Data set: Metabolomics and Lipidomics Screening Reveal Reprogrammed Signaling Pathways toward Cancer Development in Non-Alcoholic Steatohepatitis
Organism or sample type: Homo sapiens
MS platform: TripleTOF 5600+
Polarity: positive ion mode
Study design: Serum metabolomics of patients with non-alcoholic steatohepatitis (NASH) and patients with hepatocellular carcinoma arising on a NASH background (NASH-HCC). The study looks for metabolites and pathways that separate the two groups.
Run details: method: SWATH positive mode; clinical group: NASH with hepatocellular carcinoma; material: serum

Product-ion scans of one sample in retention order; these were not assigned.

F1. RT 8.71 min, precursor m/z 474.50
#	mass	RA
1	89.060	699
2	133.087	1000
3	147.067	241
4	155.072	237
5	177.114	534
6	195.124	233
7	221.085	278
8	239.150	279
9	287.152	224
10	341.019	667
11	342.025	297
12	429.092	482
13	430.092	285
14	431.092	206
15	435.255	309
16	445.122	565
17	446.124	349
18	447.121	273
19	451.204	284
20	453.209	237
21	457.267	916
22	457.767	314
23	459.281	465
24	461.294	289
25	463.222	263
26	465.781	538
27	466.282	346
28	472.770	245

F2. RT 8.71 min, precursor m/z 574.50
#	mass	RA
1	89.061	156
2	133.086	334
3	177.111	178
4	489.236	124
5	543.307	333
6	547.332	527
7	548.334	134
8	555.253	183
9	556.342	183
10	560.330	446
11	561.324	265
12	562.347	367
13	563.358	262
14	563.857	227
15	564.361	1000
16	565.231	221
17	565.363	449
18	566.370	142
19	567.027	191
20	567.359	206
21	567.697	164
22	568.331	124
23	569.313	275
24	570.350	216
25	571.282	143
26	571.345	131
27	572.367	632
28	572.861	441

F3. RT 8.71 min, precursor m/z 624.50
#	mass	RA
1	89.060	74
2	133.087	172
3	177.114	129
4	221.139	42
5	355.075	81
6	587.329	113
7	591.361	414
8	592.365	151
9	603.376	65
10	604.050	68
11	604.361	247
12	605.357	81
13	606.333	146
14	606.838	49
15	607.364	67
16	608.387	1000
17	609.391	426
18	610.189	149
19	610.396	148
20	611.191	90
21	612.188	50
22	612.379	42
23	613.345	347
24	614.348	133
25	615.259	60
26	618.892	55
27	619.389	60
28	622.378	49

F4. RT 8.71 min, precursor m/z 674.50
#	mass	RA
1	89.060	81
2	133.087	200
3	175.101	38
4	177.114	142
5	221.139	51
6	265.167	31
7	489.231	42
8	635.386	558
9	636.390	197
10	637.394	55
11	650.388	66
12	652.409	1000
13	653.414	571
14	654.416	215
15	655.284	60
16	655.410	72
17	655.774	40
18	657.367	524
19	658.375	176
20	658.905	31
21	659.380	81
22	660.396	49
23	666.384	61
24	669.310	264
25	670.313	92
26	671.314	40

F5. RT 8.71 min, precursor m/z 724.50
#	mass	RA
1	133.086	68
2	177.113	47
3	701.395	75
4	702.407	65
5	704.420	35
6	705.409	47
7	706.405	41
8	707.414	31
9	710.442	73
10	711.435	44
11	713.337	1000
12	714.194	37
13	714.338	314
14	714.442	58
15	714.692	37
16	714.775	34
17	714.939	31
18	715.104	43
19	715.339	167
20	715.447	39
21	715.780	33
22	716.342	63
23	717.367	218
24	718.365	87
25	719.406	516
26	720.415	214
27	721.412	97
28	722.416	55

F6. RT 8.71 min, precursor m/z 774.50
#	mass	RA
1	751.455	35
2	752.448	40
3	757.363	1000
4	758.368	390
5	759.368	209
6	760.364	51
7	761.471	44
8	761.805	38
9	762.144	30
10	762.464	30
11	764.457	36
12	766.473	35
13	766.807	38
14	767.472	44
15	769.461	32

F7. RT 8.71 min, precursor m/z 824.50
#	mass	RA
1	794.503	531
2	795.002	371
3	795.496	275
4	798.497	471
5	798.830	556
6	799.164	334
7	800.493	309
8	801.389	805
9	801.476	345
10	802.393	297
11	802.483	342
12	803.833	808
13	804.164	1000
14	804.497	681
15	804.830	364
16	805.167	305
17	805.480	350
18	806.495	294
19	807.473	520
20	808.500	684
21	809.000	277
22	809.497	354
23	810.487	303
24	811.158	303
25	811.489	357
26	813.493	393
27	816.483	378
28	821.505	322

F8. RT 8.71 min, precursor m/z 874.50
#	mass	RA
1	841.181	318
2	841.526	277
3	849.514	318
4	850.028	296
5	850.529	502
6	851.524	278
7	852.505	354
8	853.498	378
9	853.840	265
10	854.169	296
11	854.505	450
12	855.519	306
13	856.494	348
14	858.502	361
15	859.502	279
16	862.518	289
17	863.185	366
18	863.511	605
19	864.031	263
20	864.418	1000
21	864.525	341
22	865.412	547
23	868.507	370
24	869.512	523
25	871.861	268
26	872.207	354
27	872.534	779
28	872.876	656

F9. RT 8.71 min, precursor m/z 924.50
#	mass	RA
1	902.533	278
2	904.476	365
3	904.554	292
4	905.501	289
5	905.565	336
6	906.551	421
7	907.454	697
8	908.902	294
9	909.559	550
10	909.897	397
11	910.237	328
12	910.560	407
13	912.548	377
14	913.543	325
15	914.557	359
16	914.895	751
17	915.229	944
18	915.563	1000
19	915.896	497
20	916.536	382
21	917.554	319
22	918.536	318
23	919.551	664
24	919.893	274
25	920.090	296
26	920.547	439
27	921.435	398
28	922.897	301

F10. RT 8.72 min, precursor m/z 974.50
#	mass	RA
1	806.294	66
2	935.580	68
3	947.561	69
4	951.064	75
5	951.480	593
6	951.925	163
7	952.245	182
8	952.482	238
9	952.582	129
10	952.917	136
11	953.475	91
12	954.092	68
13	956.239	75
14	956.576	81
15	957.258	78
16	957.552	157
17	958.558	183
18	959.556	128
19	960.555	93
20	961.590	103
21	964.448	114
22	965.442	105
23	965.571	88
24	966.578	77
25	967.557	68
26	970.574	67
27	971.376	1000
28	972.380	644

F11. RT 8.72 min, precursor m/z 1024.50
#	mass	RA
1	989.263	324
2	989.607	307
3	997.610	317
4	1001.587	517
5	1002.560	350
6	1003.507	446
7	1004.286	301
8	1006.082	311
9	1007.594	279
10	1009.089	389
11	1009.331	979
12	1010.347	448
13	1010.594	542
14	1011.606	399
15	1013.062	353
16	1013.274	271
17	1013.566	376
18	1014.596	448
19	1015.402	1000
20	1015.564	312
21	1016.404	830
22	1017.399	416
23	1018.601	513
24	1019.609	297
25	1020.107	303
26	1020.589	426
27	1021.527	312
28	1022.613	433

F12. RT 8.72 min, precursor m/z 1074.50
#	mass	RA
1	1030.630	115
2	1039.653	115
3	1045.096	112
4	1046.637	163
5	1050.478	502
6	1051.482	1000
7	1052.469	411
8	1052.537	112
9	1053.487	197
10	1054.628	276
11	1055.081	116
12	1055.484	127
13	1055.624	142
14	1056.646	124
15	1057.622	146
16	1058.402	197
17	1059.406	168
18	1060.645	109
19	1061.619	255
20	1062.622	109
21	1063.534	175
22	1064.053	117
23	1066.631	201
24	1067.588	110
25	1068.634	158
26	1069.609	132
27	1072.475	110
28	1072.679	121
